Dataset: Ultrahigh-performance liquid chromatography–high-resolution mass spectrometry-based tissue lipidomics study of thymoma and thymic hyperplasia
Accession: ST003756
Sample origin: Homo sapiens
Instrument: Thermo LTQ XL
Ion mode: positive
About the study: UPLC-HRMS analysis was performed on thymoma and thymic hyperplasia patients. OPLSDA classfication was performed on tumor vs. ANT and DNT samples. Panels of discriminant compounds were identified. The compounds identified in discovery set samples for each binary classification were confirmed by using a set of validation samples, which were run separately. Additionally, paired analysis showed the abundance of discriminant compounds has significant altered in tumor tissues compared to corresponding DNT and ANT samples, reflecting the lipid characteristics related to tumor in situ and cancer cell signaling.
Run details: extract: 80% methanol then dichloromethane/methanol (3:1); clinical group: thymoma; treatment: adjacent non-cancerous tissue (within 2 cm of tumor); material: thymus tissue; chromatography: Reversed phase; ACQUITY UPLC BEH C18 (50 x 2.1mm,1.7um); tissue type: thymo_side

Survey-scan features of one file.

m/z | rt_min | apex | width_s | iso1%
307.054 | 14.27 | 3.3e3 | 23 | -
883.645 | 14.28 | 4.2e4 | 9 | 50
835.662 | 14.28 | 2.6e4 | 9 | 61
814.652 | 14.28 | 1.4e4 | 9 | 31
203.423 | 14.28 | 7.1e3 | 12 | -
1017.623 | 14.28 | 7.0e3 | 9 | 57
951.631 | 14.28 | 6.7e3 | 7 | 42
944.750 | 14.28 | 5.8e3 | 30 | -
814.827 | 14.28 | 3.9e3 | 4 | -
972.731 | 14.30 | 3.4e4 | 8 | 43
198.672 | 14.30 | 6.6e3 | 16 | -
738.621 | 14.30 | 5.0e3 | 37 | -
879.200 | 14.30 | 3.7e3 | 10 | -
203.674 | 14.30 | 3.6e3 | 9 | -
810.680 | 14.30 | 3.3e3 | 16 | -
732.588 | 14.32 | 9.4e3 | 8 | 42
794.682 | 14.32 | 4.5e3 | 20 | -
892.674 | 14.32 | 4.3e3 | 7 | -
990.793 | 14.32 | 4.3e3 | 60 | -
787.729 | 14.34 | 1.1e4 | 11 | -
813.617 | 14.34 | 1.1e4 | 10 | 49
813.761 | 14.34 | 1.1e4 | 9 | 53
196.781 | 14.34 | 9.8e3 | 15 | -
874.710 | 14.34 | 6.6e3 | 13 | -
787.759 | 14.34 | 6.4e3 | 9 | -
922.288 | 14.34 | 5.1e3 | 16 | 75
178.037 | 14.34 | 5.1e3 | 77 | -
1016.807 | 14.34 | 4.1e3 | 21 | -
842.659 | 14.35 | 1.4e4 | 11 | 51
812.652 | 14.35 | 6.4e3 | 8 | 124
826.674 | 14.35 | 5.2e3 | 15 | -
576.568 | 14.35 | 3.4e3 | 7 | -
814.157 | 14.35 | 3.3e3 | 5 | -
594.580 | 14.37 | 7.2e4 | 7 | 27
632.632 | 14.37 | 5.1e4 | 7 | 34
809.648 | 14.37 | 3.0e4 | 8 | 39
639.638 | 14.37 | 1.7e4 | 7 | 41
946.715 | 14.37 | 1.4e4 | 8 | 63
788.714 | 14.37 | 9.2e3 | 7 | -
196.919 | 14.37 | 8.2e3 | 10 | -
